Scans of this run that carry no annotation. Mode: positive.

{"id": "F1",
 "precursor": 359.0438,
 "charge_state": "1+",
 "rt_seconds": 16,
 "msms": [[62.9821, 0.09], [132.0030, 0.09], [134.0186, 0.04], [138.0523, 0.05], [146.0188, 0.04], [199.9904, 0.20], [204.0242, 0.14], [255.0325, 0.09], [257.0481, 0.08], [269.0480, 0.55], [287.0586, 0.18], [301.0379, 0.14], [315.0535, 0.05], [359.0436, 1.00]]}

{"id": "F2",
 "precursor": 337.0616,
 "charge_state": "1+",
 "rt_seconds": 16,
 "msms": [[80.9479, 0.06], [132.0031, 0.18], [138.0525, 0.07], [146.0188, 0.07], [175.0452, 0.10], [178.0085, 0.07], [203.0764, 0.17], [204.0243, 0.31], [217.0559, 0.07], [221.0871, 0.06], [233.0507, 0.07], [247.0661, 0.08], [279.0558, 0.18], [337.0614, 1.00]]}

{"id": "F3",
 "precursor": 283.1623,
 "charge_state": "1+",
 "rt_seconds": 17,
 "msms": [[140.0681, 0.53], [166.0837, 1.00], [167.0871, 0.04], [283.1624, 0.10]]}

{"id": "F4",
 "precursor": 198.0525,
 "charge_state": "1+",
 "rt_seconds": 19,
 "msms": [[80.9479, 0.48], [82.9449, 0.24], [84.9597, 0.02], [95.0603, 0.03], [137.0684, 0.02], [138.0525, 0.19], [152.0683, 0.02], [153.0634, 0.20], [155.0791, 0.06], [179.0898, 0.02], [181.0581, 0.12], [198.0526, 1.00]]}

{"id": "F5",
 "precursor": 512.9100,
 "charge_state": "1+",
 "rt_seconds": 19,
 "msms": [[63.0512, 0.03], [80.9479, 0.33], [96.9219, 0.21], [112.8947, 0.05], [135.0029, 0.05], [199.9899, 0.05], [381.0224, 0.09], [396.9897, 1.00], [454.9501, 0.45], [477.8877, 0.05]]}

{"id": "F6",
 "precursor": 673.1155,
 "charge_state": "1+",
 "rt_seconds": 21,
 "msms": [[199.9906, 0.08], [203.0766, 0.05], [204.0244, 0.08], [315.0792, 0.74], [316.0826, 0.05], [337.0616, 1.00], [338.0634, 0.06], [381.0258, 0.33]]}

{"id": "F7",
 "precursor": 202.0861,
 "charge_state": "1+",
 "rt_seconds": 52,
 "msms": [[156.0807, 0.17], [184.0757, 1.00], [185.0789, 0.03], [202.0863, 0.44]]}

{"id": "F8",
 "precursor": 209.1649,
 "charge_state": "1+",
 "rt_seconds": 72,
 "msms": [[55.0547, 0.12], [71.9257, 0.04], [72.0491, 0.04], [82.0652, 0.11], [83.0856, 0.26], [84.9599, 0.09], [100.1120, 1.00], [110.0594, 0.06], [127.0871, 0.08], [139.0863, 0.15], [174.1816, 0.06], [209.1663, 0.54]]}

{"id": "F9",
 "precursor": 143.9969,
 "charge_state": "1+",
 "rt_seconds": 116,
 "msms": [[84.9598, 1.00], [97.0077, 0.16], [98.0963, 0.03], [102.0130, 0.04], [102.9703, 0.23], [120.0237, 0.45], [120.9809, 0.11], [122.0192, 0.51]]}

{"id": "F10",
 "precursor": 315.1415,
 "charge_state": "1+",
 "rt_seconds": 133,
 "msms": [[102.0913, 0.17], [126.0747, 0.04], [126.0849, 0.04], [140.9259, 0.03], [140.9918, 0.04], [162.1459, 0.04], [165.8554, 0.04], [259.1876, 0.05], [281.7996, 0.04], [315.1405, 1.00]]}

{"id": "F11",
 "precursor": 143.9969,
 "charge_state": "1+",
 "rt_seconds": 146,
 "msms": [[79.0180, 0.06], [84.9598, 1.00], [97.0076, 0.29], [102.9703, 0.26], [120.0236, 0.56], [120.9808, 0.13], [122.0192, 0.73]]}

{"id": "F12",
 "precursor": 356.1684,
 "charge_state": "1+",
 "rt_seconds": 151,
 "msms": [[76.9695, 0.04], [77.9726, 0.04], [180.2039, 0.05], [305.2654, 0.05], [356.1693, 1.00]]}

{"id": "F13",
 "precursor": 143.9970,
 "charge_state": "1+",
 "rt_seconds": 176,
 "msms": [[60.9581, 0.06], [78.9973, 0.05], [79.0180, 0.15], [84.9598, 1.00], [88.0232, 0.07], [97.0078, 0.27], [102.9702, 0.28], [120.0237, 0.59], [120.9807, 0.12], [121.9661, 0.06], [122.0192, 0.77]]}

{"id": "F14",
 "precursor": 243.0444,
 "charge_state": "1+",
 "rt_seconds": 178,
 "msms": [[91.0541, 0.15], [179.0016, 0.15], [197.0122, 1.00], [215.0226, 0.33]]}

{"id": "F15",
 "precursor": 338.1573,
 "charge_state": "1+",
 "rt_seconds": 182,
 "msms": [[169.0640, 0.04], [233.0931, 0.05], [267.0034, 0.04], [317.1143, 0.04], [338.1582, 1.00]]}

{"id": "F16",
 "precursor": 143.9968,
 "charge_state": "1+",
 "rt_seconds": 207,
 "msms": [[60.9581, 0.07], [78.9971, 0.06], [79.0179, 0.13], [84.9597, 0.99], [88.0234, 0.11], [97.0076, 0.30], [102.9703, 0.22], [120.0235, 0.59], [120.9806, 0.09], [121.9660, 0.07], [122.0191, 1.00]]}

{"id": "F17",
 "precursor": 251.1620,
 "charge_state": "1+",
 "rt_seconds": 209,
 "msms": [[58.0217, 0.03], [101.9888, 0.03], [145.8950, 0.03], [176.9571, 0.03], [229.0738, 0.07], [251.1611, 1.00]]}

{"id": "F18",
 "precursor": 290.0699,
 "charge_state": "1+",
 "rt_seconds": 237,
 "msms": [[56.9653, 0.08], [85.0283, 0.05], [201.0536, 0.29], [249.0439, 0.08], [252.0319, 0.07], [267.0537, 1.00], [285.0636, 0.77]]}

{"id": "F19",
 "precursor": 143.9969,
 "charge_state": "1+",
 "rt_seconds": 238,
 "msms": [[60.9581, 0.09], [78.9970, 0.08], [79.0180, 0.25], [84.9598, 0.87], [88.0232, 0.19], [97.0076, 0.31], [102.9702, 0.20], [120.0236, 0.54], [120.9807, 0.09], [121.9661, 0.07], [122.0192, 1.00]]}

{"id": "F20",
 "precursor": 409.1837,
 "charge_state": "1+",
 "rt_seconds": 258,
 "msms": [[57.1547, 0.04], [61.7142, 0.04], [65.4633, 0.04], [80.9478, 0.10], [128.7937, 0.05], [136.4627, 0.05], [170.1363, 0.05], [179.2722, 0.06], [409.1831, 1.00]]}

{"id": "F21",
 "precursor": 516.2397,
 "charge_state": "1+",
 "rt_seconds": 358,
 "msms": [[95.1003, 0.05], [140.0079, 0.06], [154.9422, 0.07], [172.9523, 0.25], [210.9675, 0.11], [228.9785, 0.14], [238.2909, 0.07], [319.1939, 0.08], [399.2743, 0.06], [455.1862, 0.30], [463.3214, 0.07], [473.1962, 1.00], [474.1993, 0.10]]}

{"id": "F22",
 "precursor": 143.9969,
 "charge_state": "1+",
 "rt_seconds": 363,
 "msms": [[56.9652, 0.11], [60.9581, 0.09], [62.9295, 0.16], [70.0128, 0.15], [79.0180, 0.90], [84.9597, 0.39], [88.0231, 0.60], [102.9702, 0.11], [103.9554, 0.08], [109.0462, 0.03], [120.0237, 0.10], [120.9805, 0.07], [121.9661, 1.00], [122.0191, 0.35]]}

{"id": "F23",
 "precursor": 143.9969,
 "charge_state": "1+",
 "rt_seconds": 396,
 "msms": [[56.9652, 0.11], [60.9580, 0.07], [62.9295, 0.17], [70.0129, 0.11], [79.0180, 0.68], [84.9597, 0.32], [88.0232, 0.34], [103.9555, 0.10], [120.0228, 0.03], [120.9647, 0.10], [121.9661, 1.00], [122.0194, 0.17]]}

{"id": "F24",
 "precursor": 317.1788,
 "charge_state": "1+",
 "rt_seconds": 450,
 "msms": [[230.7767, 0.07], [317.1773, 1.00]]}

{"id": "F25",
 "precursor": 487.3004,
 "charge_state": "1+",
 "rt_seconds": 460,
 "msms": [[57.0704, 0.33], [263.0463, 0.38], [319.1091, 0.47], [375.1234, 0.03], [375.1719, 1.00], [376.1743, 0.11], [431.2348, 0.14], [451.3036, 0.11]]}

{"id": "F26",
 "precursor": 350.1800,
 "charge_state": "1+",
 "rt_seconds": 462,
 "msms": [[72.9374, 0.04], [95.0854, 0.04], [151.0211, 0.03], [305.1201, 0.15], [307.1351, 0.49], [308.1385, 0.05], [309.1506, 1.00], [310.1534, 0.14], [325.1457, 0.10], [327.1614, 0.92], [328.1638, 0.13]]}

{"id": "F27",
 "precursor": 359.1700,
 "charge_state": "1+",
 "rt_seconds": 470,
 "msms": [[55.0048, 0.05], [72.9373, 0.28], [90.9476, 0.12], [178.9790, 0.12], [273.8903, 0.05], [357.1499, 0.08], [359.1671, 1.00]]}

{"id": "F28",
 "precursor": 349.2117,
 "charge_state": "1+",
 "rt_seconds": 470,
 "msms": [[104.5993, 0.05], [114.5879, 0.05], [314.1931, 0.05], [349.2112, 1.00]]}

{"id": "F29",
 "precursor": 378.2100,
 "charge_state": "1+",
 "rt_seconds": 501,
 "msms": [[72.9374, 0.03], [90.9476, 0.08], [237.0576, 0.03], [333.1510, 0.15], [335.1660, 0.54], [337.1823, 1.00], [338.1826, 0.10], [353.1788, 0.10], [355.1929, 0.92], [356.1957, 0.08]]}

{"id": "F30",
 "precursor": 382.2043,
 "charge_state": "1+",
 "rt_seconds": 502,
 "msms": [[132.9952, 0.17], [172.9908, 0.18], [176.9853, 0.32], [187.0061, 0.55], [189.0049, 0.22], [191.0008, 1.00], [197.0632, 0.09], [201.0208, 0.31], [203.0223, 0.08], [205.0166, 0.44], [219.0319, 0.10], [339.1626, 0.25], [340.1853, 0.09], [341.1785, 0.39]]}

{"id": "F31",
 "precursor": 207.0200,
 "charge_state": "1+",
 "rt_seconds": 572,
 "msms": [[115.9641, 1.00], [116.9723, 0.03], [133.9744, 0.33], [165.1138, 0.08], [165.9912, 0.08], [184.0017, 0.13]]}

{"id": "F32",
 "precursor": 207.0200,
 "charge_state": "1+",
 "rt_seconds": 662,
 "msms": [[115.9640, 1.00], [116.9717, 0.09], [133.9746, 0.33], [184.0013, 0.14]]}

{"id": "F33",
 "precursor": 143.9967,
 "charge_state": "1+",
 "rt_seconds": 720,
 "msms": [[56.9652, 0.09], [60.9581, 0.08], [62.9294, 0.17], [70.0128, 0.08], [79.0180, 0.63], [84.9598, 0.74], [88.0232, 0.39], [102.9702, 0.19], [103.9556, 0.10], [120.0234, 0.06], [120.9648, 0.22], [120.9806, 0.09], [121.9661, 1.00], [122.0191, 0.29]]}

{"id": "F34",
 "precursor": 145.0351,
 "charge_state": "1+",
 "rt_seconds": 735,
 "msms": [[62.9294, 0.08], [84.9598, 0.15], [97.0076, 0.11], [102.9701, 0.04], [121.9661, 0.36], [122.0191, 1.00]]}

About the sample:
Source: Homo sapiens
MS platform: Q Exactive
Material: blood plasma
Time: Visit1
Clinical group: sleep deprivation
Method: C18 positive mode Q Exactive
Sampling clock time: 17:20
Extract: methanol-water (4:1)
Dataset: ONR Primary - Human-Plasma
MassIVE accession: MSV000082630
